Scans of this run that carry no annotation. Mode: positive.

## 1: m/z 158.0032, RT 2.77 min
53.0395 : 0.09; 54.9477 : 0.02; 55.9353 : 0.17; 70.9425 : 0.05; 72.9378 : 0.02; 78.9977 : 0.12; 88.9531 : 0.03; 95.0497 : 0.07; 95.0862 : 0.02; 97.0082 : 0.58; 106.9924 : 0.40; 111.9689 : 0.08; 125.0028 : 1.00; 128.9507 : 0.05; 129.9790 : 0.03; 135.9454 : 0.03; 141.0001 : 0.03; 141.0182 : 0.03; 146.9612 : 0.03; 148.0188 : 0.01; 153.9553 : 0.01; 158.0034 : 0.02

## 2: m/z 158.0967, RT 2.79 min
53.0395 : 0.09; 54.9478 : 0.02; 55.9353 : 0.24; 70.9426 : 0.06; 72.9379 : 0.04; 78.9978 : 0.11; 88.9529 : 0.03; 90.9485 : 0.02; 95.0499 : 0.07; 95.0861 : 0.04; 97.0082 : 0.65; 106.9925 : 0.44; 111.9689 : 0.09; 125.0028 : 1.00; 128.9513 : 0.06; 129.9792 : 0.04; 135.9456 : 0.04; 141.0005 : 0.03; 141.0184 : 0.06; 146.9614 : 0.05; 153.9562 : 0.03; 158.0966 : 0.70

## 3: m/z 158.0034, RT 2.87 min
53.0395 : 0.09; 54.9478 : 0.02; 55.9353 : 0.15; 70.9426 : 0.05; 72.9379 : 0.02; 78.9978 : 0.11; 88.9531 : 0.02; 90.9485 : 0.03; 95.0499 : 0.06; 95.0861 : 0.03; 97.0083 : 0.66; 106.9925 : 0.41; 111.9687 : 0.09; 125.0029 : 1.00; 125.9615 : 0.02; 128.9510 : 0.04; 129.9795 : 0.04; 135.9455 : 0.02; 141.0009 : 0.03; 141.0185 : 0.03; 146.9610 : 0.03; 153.9567 : 0.02

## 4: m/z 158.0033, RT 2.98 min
53.0396 : 0.10; 54.9478 : 0.03; 55.9353 : 0.14; 70.9426 : 0.04; 72.9381 : 0.03; 78.9978 : 0.11; 95.0497 : 0.05; 95.0862 : 0.02; 97.0083 : 0.62; 106.9925 : 0.45; 111.9689 : 0.08; 112.1128 : 0.05; 125.0029 : 1.00; 125.9613 : 0.02; 128.9512 : 0.04; 129.9793 : 0.03; 135.9457 : 0.03; 141.0009 : 0.03; 141.0184 : 0.02; 146.9615 : 0.04; 153.9562 : 0.02; 158.0037 : 0.02

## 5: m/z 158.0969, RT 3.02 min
53.0396 : 0.09; 55.9353 : 0.22; 70.9427 : 0.06; 72.9380 : 0.04; 78.9979 : 0.12; 88.9692 : 0.03; 95.0499 : 0.04; 95.0863 : 0.03; 97.0083 : 0.61; 106.9925 : 0.45; 111.9689 : 0.08; 112.1126 : 0.07; 125.0029 : 1.00; 125.9614 : 0.03; 128.9511 : 0.07; 129.9794 : 0.03; 135.9457 : 0.04; 141.0007 : 0.03; 141.0186 : 0.04; 146.9616 : 0.05; 153.9562 : 0.03; 158.0968 : 0.74

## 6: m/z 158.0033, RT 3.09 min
53.0396 : 0.09; 54.9478 : 0.03; 55.9353 : 0.15; 70.9426 : 0.04; 72.9379 : 0.02; 78.9978 : 0.12; 88.9533 : 0.03; 90.9482 : 0.02; 95.0499 : 0.06; 95.0863 : 0.03; 97.0083 : 0.68; 106.9925 : 0.40; 111.9689 : 0.08; 125.0029 : 1.00; 128.9510 : 0.03; 129.9792 : 0.03; 135.9457 : 0.03; 139.9633 : 0.02; 141.0006 : 0.03; 141.0184 : 0.03; 146.9618 : 0.03; 158.0034 : 0.02

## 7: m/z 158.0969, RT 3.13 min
53.0395 : 0.09; 54.9479 : 0.03; 55.9353 : 0.24; 70.9426 : 0.05; 72.9380 : 0.04; 78.9978 : 0.15; 88.9530 : 0.03; 90.9484 : 0.03; 95.0498 : 0.06; 95.0863 : 0.02; 97.0083 : 0.60; 106.9925 : 0.44; 111.9689 : 0.10; 125.0029 : 1.00; 125.9617 : 0.02; 128.9512 : 0.07; 129.9796 : 0.05; 135.9460 : 0.04; 141.0184 : 0.05; 146.9617 : 0.05; 153.9564 : 0.03; 158.0968 : 0.68

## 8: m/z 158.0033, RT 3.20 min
53.0395 : 0.09; 54.9478 : 0.03; 55.9353 : 0.17; 70.9426 : 0.05; 72.9379 : 0.03; 78.9978 : 0.12; 88.9690 : 0.02; 90.9486 : 0.02; 95.0499 : 0.07; 95.0862 : 0.02; 97.0083 : 0.60; 106.9925 : 0.50; 111.9689 : 0.08; 112.0763 : 0.02; 125.0029 : 1.00; 128.9511 : 0.04; 129.9791 : 0.05; 135.9459 : 0.02; 141.0008 : 0.04; 146.9615 : 0.04; 153.9554 : 0.02; 158.0032 : 0.02

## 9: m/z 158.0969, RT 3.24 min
53.0395 : 0.09; 55.9353 : 0.21; 70.9425 : 0.05; 72.9379 : 0.03; 78.9978 : 0.12; 88.9530 : 0.03; 90.9482 : 0.03; 95.0497 : 0.05; 95.0862 : 0.03; 97.0082 : 0.60; 106.9925 : 0.44; 111.9688 : 0.08; 125.0029 : 1.00; 125.9621 : 0.02; 128.9510 : 0.07; 129.9790 : 0.03; 135.9455 : 0.04; 141.0005 : 0.04; 141.0185 : 0.06; 146.9619 : 0.03; 153.9565 : 0.02; 158.0966 : 0.68

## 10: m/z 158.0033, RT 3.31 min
53.0395 : 0.10; 54.9478 : 0.04; 55.9353 : 0.17; 58.0661 : 0.02; 70.9427 : 0.06; 72.9380 : 0.02; 78.9978 : 0.15; 88.9532 : 0.03; 95.0498 : 0.06; 95.0862 : 0.03; 97.0083 : 0.67; 106.9925 : 0.47; 111.9688 : 0.08; 125.0029 : 1.00; 128.9509 : 0.06; 129.9792 : 0.03; 135.9456 : 0.02; 141.0005 : 0.03; 141.0184 : 0.03; 146.9616 : 0.04; 153.9563 : 0.02; 158.0034 : 0.02

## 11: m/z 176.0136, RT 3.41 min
55.9353 : 0.16; 56.0502 : 0.02; 69.0182 : 0.02; 72.9378 : 0.02; 78.9977 : 0.09; 88.9690 : 0.03; 90.9479 : 0.02; 97.0081 : 0.45; 102.0556 : 0.04; 106.9923 : 0.50; 107.9511 : 0.03; 109.0660 : 0.01; 125.0027 : 1.00; 125.9613 : 0.03; 128.9508 : 0.10; 135.9455 : 0.05; 146.9614 : 0.09; 148.0181 : 0.03; 153.9561 : 0.04; 158.0028 : 0.20; 158.9615 : 0.02; 176.0135 : 0.13

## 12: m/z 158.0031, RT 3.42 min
53.0394 : 0.08; 55.9352 : 0.13; 70.9425 : 0.06; 72.9377 : 0.02; 78.9976 : 0.14; 88.9529 : 0.03; 95.0496 : 0.06; 95.0860 : 0.02; 97.0081 : 0.63; 106.9923 : 0.43; 111.9687 : 0.08; 112.0759 : 0.02; 125.0027 : 1.00; 125.9612 : 0.02; 128.9509 : 0.04; 129.9788 : 0.03; 135.9452 : 0.03; 139.9635 : 0.02; 141.0004 : 0.05; 141.0181 : 0.03; 146.9612 : 0.03; 158.0034 : 0.02

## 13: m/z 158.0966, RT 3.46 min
53.0394 : 0.09; 54.9477 : 0.03; 55.9353 : 0.29; 70.9426 : 0.06; 72.9378 : 0.05; 78.9976 : 0.15; 88.9532 : 0.02; 90.9480 : 0.02; 95.0496 : 0.07; 95.0860 : 0.02; 97.0082 : 0.62; 106.9923 : 0.43; 111.9685 : 0.09; 125.0027 : 1.00; 125.9616 : 0.02; 128.9510 : 0.07; 129.9790 : 0.04; 135.9454 : 0.04; 141.0005 : 0.04; 141.0180 : 0.05; 146.9615 : 0.04; 158.0965 : 0.63

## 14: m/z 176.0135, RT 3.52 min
55.9352 : 0.19; 63.9525 : 0.02; 72.9378 : 0.05; 78.9976 : 0.10; 88.9688 : 0.03; 97.0081 : 0.42; 102.0555 : 0.04; 106.9923 : 0.46; 107.9507 : 0.02; 125.0027 : 1.00; 125.9616 : 0.02; 128.9511 : 0.12; 130.0090 : 0.02; 135.9456 : 0.06; 137.1087 : 0.02; 146.9613 : 0.08; 153.9565 : 0.02; 158.0030 : 0.25; 176.0135 : 0.10

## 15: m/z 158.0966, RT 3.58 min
53.0395 : 0.10; 54.9476 : 0.04; 55.9353 : 0.26; 70.9425 : 0.05; 72.9378 : 0.05; 78.9977 : 0.15; 88.9530 : 0.03; 90.9483 : 0.04; 95.0496 : 0.08; 97.0081 : 0.63; 106.9924 : 0.45; 111.9689 : 0.08; 125.0028 : 1.00; 125.9612 : 0.03; 128.9510 : 0.08; 129.9793 : 0.04; 135.9453 : 0.03; 141.0003 : 0.04; 141.0184 : 0.05; 146.9618 : 0.07; 153.9563 : 0.04; 158.0965 : 0.74

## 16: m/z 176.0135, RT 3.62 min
55.9352 : 0.17; 56.0502 : 0.03; 71.9299 : 0.02; 72.9379 : 0.03; 78.9978 : 0.10; 88.9691 : 0.02; 90.9483 : 0.03; 97.0081 : 0.51; 102.0553 : 0.05; 106.9923 : 0.45; 125.0027 : 1.00; 125.9613 : 0.03; 128.9512 : 0.14; 130.0076 : 0.03; 130.0506 : 0.02; 135.9453 : 0.04; 146.9613 : 0.07; 148.0181 : 0.03; 153.9561 : 0.05; 158.0029 : 0.23; 176.0134 : 0.14

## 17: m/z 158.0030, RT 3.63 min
53.0395 : 0.09; 54.9476 : 0.03; 55.9353 : 0.14; 70.9427 : 0.06; 72.9378 : 0.03; 78.9978 : 0.10; 90.9481 : 0.02; 95.0498 : 0.07; 95.0859 : 0.02; 97.0081 : 0.51; 106.9924 : 0.40; 107.9511 : 0.02; 111.9686 : 0.07; 125.0027 : 1.00; 125.9607 : 0.02; 128.9509 : 0.03; 129.9787 : 0.02; 135.9456 : 0.03; 141.0004 : 0.03; 141.0183 : 0.03; 146.9613 : 0.04; 158.0027 : 0.03

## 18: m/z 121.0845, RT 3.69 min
61.0405 : 0.16; 84.9602 : 0.06; 93.0704 : 0.09; 94.0736 : 0.06; 104.0580 : 0.20; 121.0844 : 1.00

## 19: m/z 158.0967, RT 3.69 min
53.0394 : 0.10; 54.9477 : 0.04; 55.9353 : 0.30; 70.9426 : 0.05; 72.9378 : 0.04; 78.9977 : 0.14; 88.9529 : 0.04; 90.9483 : 0.03; 95.0499 : 0.05; 95.0860 : 0.03; 97.0082 : 0.69; 106.9924 : 0.45; 111.9689 : 0.10; 125.0028 : 1.00; 128.9510 : 0.07; 129.9790 : 0.03; 135.9452 : 0.05; 141.0005 : 0.03; 141.0183 : 0.04; 146.9616 : 0.06; 153.9555 : 0.04; 158.0965 : 0.73

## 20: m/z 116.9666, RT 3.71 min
69.0344 : 0.07; 71.0499 : 0.16; 71.0692 : 0.10; 72.0452 : 0.23; 72.0813 : 0.07; 80.9457 : 0.12; 99.0447 : 0.09; 116.9665 : 1.00

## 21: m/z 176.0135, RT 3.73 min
55.9353 : 0.21; 71.1014 : 0.02; 72.9378 : 0.03; 78.9977 : 0.12; 88.9692 : 0.05; 90.9483 : 0.03; 97.0082 : 0.45; 102.0557 : 0.05; 106.9924 : 0.48; 125.0027 : 1.00; 128.9511 : 0.10; 130.0659 : 0.02; 135.9456 : 0.04; 146.9616 : 0.11; 152.9972 : 0.02; 153.9561 : 0.04; 158.0031 : 0.24; 158.9619 : 0.02; 176.0138 : 0.13

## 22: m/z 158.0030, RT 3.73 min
53.0394 : 0.08; 54.9477 : 0.04; 55.9352 : 0.17; 70.9425 : 0.05; 72.9378 : 0.02; 78.9977 : 0.12; 88.9529 : 0.04; 90.9482 : 0.02; 95.0498 : 0.07; 95.0860 : 0.02; 97.0081 : 0.62; 106.9924 : 0.46; 111.9687 : 0.09; 125.0027 : 1.00; 125.9618 : 0.02; 128.9508 : 0.05; 129.9792 : 0.03; 135.9453 : 0.03; 141.0004 : 0.03; 141.0176 : 0.02; 146.9616 : 0.03; 158.0025 : 0.03

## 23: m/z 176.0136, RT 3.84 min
51.9244 : 0.02; 54.9526 : 0.02; 55.9352 : 0.19; 72.9379 : 0.03; 78.9976 : 0.11; 97.0081 : 0.40; 102.0554 : 0.04; 106.9924 : 0.50; 125.0026 : 1.00; 128.9511 : 0.13; 130.0503 : 0.03; 130.0653 : 0.02; 135.9452 : 0.05; 146.9616 : 0.09; 153.9560 : 0.02; 158.0030 : 0.22; 176.0135 : 0.14

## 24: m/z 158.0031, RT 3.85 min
53.0394 : 0.11; 54.9477 : 0.04; 55.9353 : 0.19; 70.9425 : 0.07; 72.9377 : 0.02; 78.9977 : 0.12; 88.9529 : 0.03; 90.9482 : 0.03; 95.0496 : 0.05; 97.0081 : 0.70; 105.0450 : 0.02; 106.9923 : 0.42; 111.9686 : 0.09; 125.0027 : 1.00; 125.9611 : 0.02; 128.9509 : 0.05; 129.9790 : 0.03; 135.9451 : 0.02; 141.0000 : 0.04; 141.0188 : 0.03; 146.9615 : 0.04; 158.0034 : 0.02

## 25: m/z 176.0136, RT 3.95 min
55.9352 : 0.20; 56.0502 : 0.04; 72.9379 : 0.04; 78.9976 : 0.11; 88.9690 : 0.04; 90.9484 : 0.02; 97.0081 : 0.48; 102.0554 : 0.03; 106.9923 : 0.46; 125.0027 : 1.00; 125.9613 : 0.02; 128.9507 : 0.12; 135.9454 : 0.07; 143.0134 : 0.02; 146.9611 : 0.12; 153.9561 : 0.04; 158.0029 : 0.24; 158.8102 : 0.02; 158.9614 : 0.03; 176.0133 : 0.14

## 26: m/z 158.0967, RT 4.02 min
53.0395 : 0.11; 55.9353 : 0.27; 70.9425 : 0.05; 72.9379 : 0.06; 78.9977 : 0.12; 88.9691 : 0.03; 90.9483 : 0.03; 95.0497 : 0.06; 95.0861 : 0.03; 97.0082 : 0.63; 106.9924 : 0.45; 111.9687 : 0.09; 125.0028 : 1.00; 125.9613 : 0.03; 128.9511 : 0.07; 129.9790 : 0.04; 135.9458 : 0.05; 141.0005 : 0.05; 141.0180 : 0.06; 146.9618 : 0.05; 153.9561 : 0.03; 158.0966 : 0.67

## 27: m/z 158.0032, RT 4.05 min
53.0395 : 0.10; 54.9476 : 0.03; 55.9353 : 0.19; 60.9874 : 0.02; 70.9426 : 0.07; 72.9377 : 0.04; 78.9977 : 0.13; 88.9529 : 0.02; 95.0496 : 0.06; 95.0861 : 0.02; 97.0082 : 0.61; 106.9924 : 0.42; 107.9505 : 0.02; 111.9688 : 0.10; 125.0028 : 1.00; 128.9511 : 0.05; 129.9792 : 0.03; 135.9454 : 0.04; 141.0004 : 0.04; 146.9614 : 0.03; 153.9559 : 0.02; 158.0029 : 0.02

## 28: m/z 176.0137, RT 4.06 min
55.9353 : 0.21; 72.9379 : 0.02; 78.9977 : 0.08; 88.9690 : 0.05; 90.9483 : 0.03; 91.0163 : 0.02; 97.0082 : 0.49; 102.0556 : 0.04; 106.9924 : 0.51; 125.0028 : 1.00; 125.9612 : 0.03; 128.9511 : 0.13; 128.9592 : 0.02; 130.0081 : 0.02; 130.0650 : 0.02; 135.9455 : 0.06; 141.1682 : 0.02; 146.9613 : 0.10; 153.9561 : 0.05; 158.0030 : 0.26; 158.9616 : 0.04; 176.0135 : 0.13

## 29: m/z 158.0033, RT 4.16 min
53.0395 : 0.08; 54.9479 : 0.02; 55.9353 : 0.15; 70.9424 : 0.02; 72.9379 : 0.02; 78.9977 : 0.12; 88.9530 : 0.01; 88.9690 : 0.02; 90.9484 : 0.01; 95.0498 : 0.04; 97.0083 : 0.63; 106.9925 : 0.39; 111.9687 : 0.03; 112.0759 : 0.02; 125.0029 : 1.00; 125.9619 : 0.01; 128.9511 : 0.04; 135.9455 : 0.03; 141.0005 : 0.02; 141.0189 : 0.02; 146.9614 : 0.04; 158.0035 : 0.02

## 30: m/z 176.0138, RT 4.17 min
55.9353 : 0.13; 72.9379 : 0.02; 78.9977 : 0.10; 88.9691 : 0.02; 97.0082 : 0.44; 102.0554 : 0.03; 106.9925 : 0.51; 107.9517 : 0.02; 125.0029 : 1.00; 128.9509 : 0.08; 130.0078 : 0.02; 135.9453 : 0.04; 146.9613 : 0.05; 148.0188 : 0.02; 153.9563 : 0.02; 158.0031 : 0.24; 176.0139 : 0.13

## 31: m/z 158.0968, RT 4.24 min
53.0395 : 0.06; 55.9353 : 0.19; 70.9426 : 0.01; 72.9379 : 0.03; 78.9977 : 0.12; 90.9484 : 0.02; 95.0498 : 0.03; 95.0860 : 0.02; 97.0082 : 0.70; 106.9925 : 0.47; 112.1125 : 0.05; 117.9596 : 0.02; 125.0029 : 1.00; 125.9613 : 0.02; 128.9512 : 0.06; 135.9456 : 0.03; 141.0007 : 0.02; 141.0184 : 0.04; 146.9609 : 0.03; 148.0186 : 0.02; 153.9560 : 0.03; 158.0967 : 0.56

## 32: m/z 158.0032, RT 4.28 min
53.0395 : 0.05; 55.9353 : 0.11; 58.0660 : 0.01; 60.9874 : 0.02; 72.9378 : 0.02; 78.9977 : 0.15; 90.9487 : 0.01; 95.0497 : 0.03; 95.0860 : 0.01; 97.0082 : 0.63; 106.9924 : 0.43; 112.0765 : 0.02; 112.1127 : 0.02; 125.0028 : 1.00; 127.0072 : 0.01; 128.9510 : 0.03; 130.0085 : 0.02; 141.0010 : 0.01; 141.0185 : 0.02; 146.9615 : 0.03; 148.0182 : 0.01; 158.0033 : 0.02

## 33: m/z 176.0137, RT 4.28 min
55.9353 : 0.07; 56.0503 : 0.02; 60.9874 : 0.02; 61.0511 : 0.01; 78.9977 : 0.10; 90.9487 : 0.02; 97.0082 : 0.44; 102.0553 : 0.04; 106.9924 : 0.48; 125.0028 : 1.00; 125.9513 : 0.02; 128.9511 : 0.04; 130.0081 : 0.03; 130.0654 : 0.02; 135.9455 : 0.03; 146.9616 : 0.04; 148.0182 : 0.02; 153.9554 : 0.02; 158.0029 : 0.23; 171.0276 : 0.02; 176.0137 : 0.13

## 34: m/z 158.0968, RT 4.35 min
53.0393 : 0.04; 55.9353 : 0.17; 60.9875 : 0.02; 72.9379 : 0.03; 78.9977 : 0.13; 90.9483 : 0.02; 95.0497 : 0.04; 95.0861 : 0.03; 97.0082 : 0.70; 106.9925 : 0.47; 112.0760 : 0.02; 113.0296 : 0.02; 117.9600 : 0.02; 120.0241 : 0.02; 125.0029 : 1.00; 128.9510 : 0.04; 130.0658 : 0.02; 141.0182 : 0.04; 146.9615 : 0.04; 148.0186 : 0.03; 153.9563 : 0.02; 158.0966 : 0.65

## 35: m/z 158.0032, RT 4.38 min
53.0395 : 0.05; 55.9353 : 0.07; 70.0658 : 0.03; 78.9977 : 0.12; 95.0495 : 0.03; 95.0861 : 0.02; 97.0082 : 0.56; 98.0606 : 0.27; 106.9925 : 0.44; 112.0761 : 0.02; 112.1125 : 0.03; 120.0240 : 0.02; 125.0028 : 1.00; 128.9512 : 0.03; 130.0085 : 0.02; 135.9454 : 0.02; 140.0707 : 0.12; 141.0006 : 0.02; 141.0185 : 0.02; 146.9614 : 0.02; 148.0189 : 0.03; 158.0039 : 0.02

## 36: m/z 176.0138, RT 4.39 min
55.9352 : 0.07; 56.0505 : 0.03; 78.9978 : 0.08; 97.0082 : 0.46; 102.0556 : 0.04; 106.9924 : 0.49; 108.0192 : 0.02; 125.0028 : 1.00; 128.9511 : 0.04; 130.0084 : 0.03; 130.0506 : 0.03; 146.9618 : 0.03; 158.0031 : 0.25; 176.0141 : 0.13

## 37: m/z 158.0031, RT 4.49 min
53.0395 : 0.02; 55.9353 : 0.10; 70.0659 : 0.01; 78.9978 : 0.13; 87.9254 : 0.01; 95.0499 : 0.02; 95.0859 : 0.02; 97.0082 : 0.59; 106.9925 : 0.45; 112.0760 : 0.02; 112.1124 : 0.01; 112.8890 : 0.01; 120.0241 : 0.02; 125.0029 : 1.00; 128.9510 : 0.02; 130.0079 : 0.03; 139.8781 : 0.01; 146.9620 : 0.01; 148.0185 : 0.03; 158.0033 : 0.01

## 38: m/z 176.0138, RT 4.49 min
55.9353 : 0.04; 56.0505 : 0.02; 69.0725 : 0.03; 78.9976 : 0.11; 97.0082 : 0.43; 102.0558 : 0.04; 106.9924 : 0.48; 120.0239 : 0.03; 125.0029 : 1.00; 128.9508 : 0.04; 146.9617 : 0.03; 148.0189 : 0.06; 158.0032 : 0.27; 168.8648 : 0.02; 176.0137 : 0.13

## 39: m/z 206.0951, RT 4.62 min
118.0656 : 0.05; 119.0689 : 0.14; 133.0845 : 0.04; 143.0698 : 0.02; 144.0789 : 0.02; 145.0844 : 0.13; 146.0602 : 0.17; 147.0637 : 0.57; 160.0953 : 0.07; 171.0636 : 0.05; 171.1049 : 0.01; 188.0708 : 0.04; 189.0742 : 1.00

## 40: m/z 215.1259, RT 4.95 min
68.0894 : 0.10; 74.0973 : 0.11; 81.0706 : 0.04; 92.0673 : 0.03; 95.0860 : 0.04; 126.0407 : 0.03; 151.9389 : 0.06; 215.1256 : 1.00

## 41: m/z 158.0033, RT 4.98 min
53.0394 : 0.03; 55.9353 : 0.07; 60.0175 : 0.01; 75.0269 : 0.02; 78.9977 : 0.12; 95.0863 : 0.03; 97.0082 : 0.69; 106.9925 : 0.43; 112.1127 : 0.04; 120.0242 : 0.03; 125.0028 : 1.00; 128.9507 : 0.02; 130.0080 : 0.05; 130.0655 : 0.02; 141.0185 : 0.04; 148.0186 : 0.07; 150.0718 : 0.02; 158.0029 : 0.02

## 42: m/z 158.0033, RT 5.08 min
53.0393 : 0.02; 55.9352 : 0.05; 78.9978 : 0.13; 95.0500 : 0.03; 95.0863 : 0.02; 97.0082 : 0.65; 106.9924 : 0.46; 112.1125 : 0.02; 117.9604 : 0.02; 120.0240 : 0.04; 125.0028 : 1.00; 128.9514 : 0.02; 130.0084 : 0.06; 141.0185 : 0.03; 148.0186 : 0.07; 158.0025 : 0.03

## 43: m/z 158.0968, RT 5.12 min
53.0395 : 0.03; 55.9353 : 0.06; 58.0661 : 0.02; 60.9873 : 0.02; 68.9827 : 0.02; 72.0453 : 0.02; 78.9977 : 0.11; 93.0374 : 0.02; 95.0864 : 0.03; 97.0082 : 0.52; 102.0135 : 0.01; 106.9925 : 0.37; 112.0760 : 0.01; 120.0238 : 0.03; 125.0029 : 0.87; 130.0080 : 0.06; 130.0650 : 0.02; 141.0184 : 0.05; 146.9625 : 0.02; 148.0188 : 0.06; 153.9562 : 0.02; 158.0966 : 1.00

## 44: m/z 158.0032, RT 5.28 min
53.0397 : 0.02; 55.9352 : 0.04; 78.9978 : 0.11; 97.0082 : 0.63; 106.9924 : 0.44; 112.0756 : 0.03; 120.0239 : 0.06; 125.0028 : 1.00; 127.9673 : 0.02; 130.0081 : 0.08; 130.0653 : 0.05; 137.0075 : 0.02; 141.0182 : 0.05; 148.0189 : 0.08; 158.0033 : 0.04

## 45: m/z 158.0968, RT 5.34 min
52.9609 : 0.01; 53.0396 : 0.03; 55.9352 : 0.03; 68.9815 : 0.01; 68.9847 : 0.02; 72.0451 : 0.01; 78.9978 : 0.10; 93.0374 : 0.02; 95.0497 : 0.02; 95.0863 : 0.02; 97.0082 : 0.48; 106.9924 : 0.32; 112.0761 : 0.01; 112.1121 : 0.02; 120.0240 : 0.04; 125.0028 : 0.73; 128.9510 : 0.01; 130.0082 : 0.06; 130.0652 : 0.01; 141.0184 : 0.05; 148.0186 : 0.09; 158.0966 : 1.00

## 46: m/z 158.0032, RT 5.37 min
55.9352 : 0.04; 68.9056 : 0.02; 68.9090 : 0.03; 76.9337 : 0.02; 78.9976 : 0.15; 84.0810 : 0.02; 88.9689 : 0.02; 93.0375 : 0.03; 95.0861 : 0.03; 97.0081 : 0.54; 99.8774 : 0.02; 106.9924 : 0.45; 120.0240 : 0.06; 125.0027 : 1.00; 130.0080 : 0.08; 130.0651 : 0.03; 141.0185 : 0.03; 148.0180 : 0.11; 149.1642 : 0.02; 158.0033 : 0.05

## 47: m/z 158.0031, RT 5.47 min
53.0395 : 0.02; 55.9353 : 0.04; 78.9978 : 0.12; 84.0812 : 0.02; 95.0499 : 0.02; 95.0860 : 0.02; 97.0082 : 0.65; 106.9924 : 0.40; 112.1131 : 0.02; 120.0239 : 0.06; 121.9628 : 0.02; 125.0028 : 1.00; 130.0081 : 0.09; 130.0650 : 0.05; 141.0180 : 0.03; 148.0186 : 0.12; 158.0034 : 0.03

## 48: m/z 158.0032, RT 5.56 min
55.9352 : 0.03; 78.9978 : 0.14; 95.0495 : 0.02; 95.0863 : 0.04; 97.0082 : 0.61; 106.9924 : 0.39; 112.0762 : 0.02; 112.1125 : 0.03; 120.0240 : 0.06; 125.0028 : 1.00; 130.0084 : 0.09; 141.0188 : 0.05; 148.0186 : 0.10; 158.0034 : 0.04

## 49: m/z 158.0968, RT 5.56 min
51.0740 : 0.01; 53.0394 : 0.02; 55.9351 : 0.03; 57.0706 : 0.01; 58.0659 : 0.02; 68.9838 : 0.03; 76.9739 : 0.01; 78.9261 : 0.01; 78.9977 : 0.10; 93.0373 : 0.01; 95.0499 : 0.02; 95.0857 : 0.02; 97.0082 : 0.47; 106.9925 : 0.37; 112.0761 : 0.02; 112.1125 : 0.01; 120.0239 : 0.05; 125.0028 : 0.68; 130.0078 : 0.06; 141.0185 : 0.05; 148.0187 : 0.08; 158.0966 : 1.00

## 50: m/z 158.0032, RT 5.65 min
53.0395 : 0.03; 55.9353 : 0.03; 56.0505 : 0.02; 76.9336 : 0.02; 78.9979 : 0.16; 81.8827 : 0.02; 95.0858 : 0.02; 97.0082 : 0.67; 106.9925 : 0.42; 112.1126 : 0.10; 116.9256 : 0.02; 120.0239 : 0.07; 125.0028 : 1.00; 130.0081 : 0.08; 141.0182 : 0.04; 148.0187 : 0.11

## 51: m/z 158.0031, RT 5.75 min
55.9352 : 0.03; 69.0753 : 0.03; 78.9979 : 0.12; 97.0082 : 0.68; 106.9925 : 0.43; 112.0760 : 0.02; 120.0237 : 0.07; 125.0028 : 1.00; 130.0082 : 0.07; 141.0185 : 0.04; 148.0188 : 0.13; 158.0037 : 0.05

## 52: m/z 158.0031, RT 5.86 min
55.9353 : 0.04; 65.0179 : 0.02; 78.9976 : 0.13; 95.0499 : 0.03; 95.0865 : 0.02; 97.0082 : 0.68; 106.9925 : 0.46; 112.0764 : 0.02; 113.0230 : 0.02; 120.0242 : 0.07; 125.0028 : 1.00; 130.0089 : 0.10; 141.0184 : 0.05; 148.0187 : 0.14; 158.0035 : 0.03

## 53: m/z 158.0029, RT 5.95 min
53.0395 : 0.03; 55.9353 : 0.04; 60.9875 : 0.03; 64.0678 : 0.02; 68.0319 : 0.08; 75.0963 : 0.02; 78.9978 : 0.14; 95.0864 : 0.03; 97.0082 : 0.68; 106.9924 : 0.50; 120.0238 : 0.07; 125.0029 : 1.00; 130.0080 : 0.12; 141.0186 : 0.05; 148.0185 : 0.14; 158.0028 : 0.04

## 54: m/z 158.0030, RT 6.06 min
53.0396 : 0.02; 55.9353 : 0.03; 58.0660 : 0.02; 60.9877 : 0.02; 68.8819 : 0.02; 72.9378 : 0.02; 78.9978 : 0.14; 83.9218 : 0.02; 86.0969 : 0.02; 97.0083 : 0.66; 106.9925 : 0.46; 120.0240 : 0.05; 125.0029 : 1.00; 130.0083 : 0.10; 130.0658 : 0.02; 141.0184 : 0.05; 148.0185 : 0.12; 158.0036 : 0.03

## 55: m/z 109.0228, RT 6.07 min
67.0552 : 1.00; 68.0503 : 0.34; 73.0427 : 0.28; 82.9124 : 0.30; 87.0049 : 0.34

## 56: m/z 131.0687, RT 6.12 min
57.9065 : 0.05; 86.0975 : 0.06; 93.0372 : 0.12; 131.0690 : 1.00

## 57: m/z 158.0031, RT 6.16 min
53.0394 : 0.02; 55.9353 : 0.03; 78.9979 : 0.13; 97.0082 : 0.72; 103.8526 : 0.02; 106.9925 : 0.47; 112.1124 : 0.03; 120.0239 : 0.08; 125.0029 : 1.00; 130.0083 : 0.11; 141.0182 : 0.06; 148.0185 : 0.14; 158.0030 : 0.05

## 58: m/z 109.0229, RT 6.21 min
67.0550 : 1.00; 68.0503 : 0.38; 72.1047 : 0.23

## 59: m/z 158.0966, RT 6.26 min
53.0396 : 0.01; 55.9351 : 0.03; 58.0659 : 0.01; 72.0450 : 0.02; 72.9682 : 0.01; 78.9979 : 0.09; 95.0862 : 0.02; 97.0082 : 0.43; 106.9925 : 0.31; 112.0760 : 0.02; 113.0239 : 0.02; 120.0238 : 0.06; 125.0029 : 0.70; 127.0059 : 0.01; 130.0082 : 0.09; 141.0185 : 0.07; 148.0189 : 0.10; 158.0967 : 1.00

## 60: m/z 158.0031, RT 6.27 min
53.0394 : 0.02; 55.9352 : 0.02; 58.0661 : 0.02; 78.9979 : 0.15; 97.0082 : 0.71; 105.9483 : 0.02; 106.9925 : 0.44; 120.0240 : 0.08; 125.0029 : 1.00; 130.0081 : 0.12; 141.0186 : 0.07; 148.0190 : 0.17

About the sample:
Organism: Mus musculus
Mass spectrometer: Q Exactive
Preparation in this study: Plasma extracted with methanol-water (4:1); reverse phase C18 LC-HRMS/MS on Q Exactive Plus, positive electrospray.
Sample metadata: strain: C57Bl/6j; treatment: control diet; method: C18 positive, Q Exactive Plus; extract: methanol-water (4:1); health: healthy; material: blood plasma
Dataset: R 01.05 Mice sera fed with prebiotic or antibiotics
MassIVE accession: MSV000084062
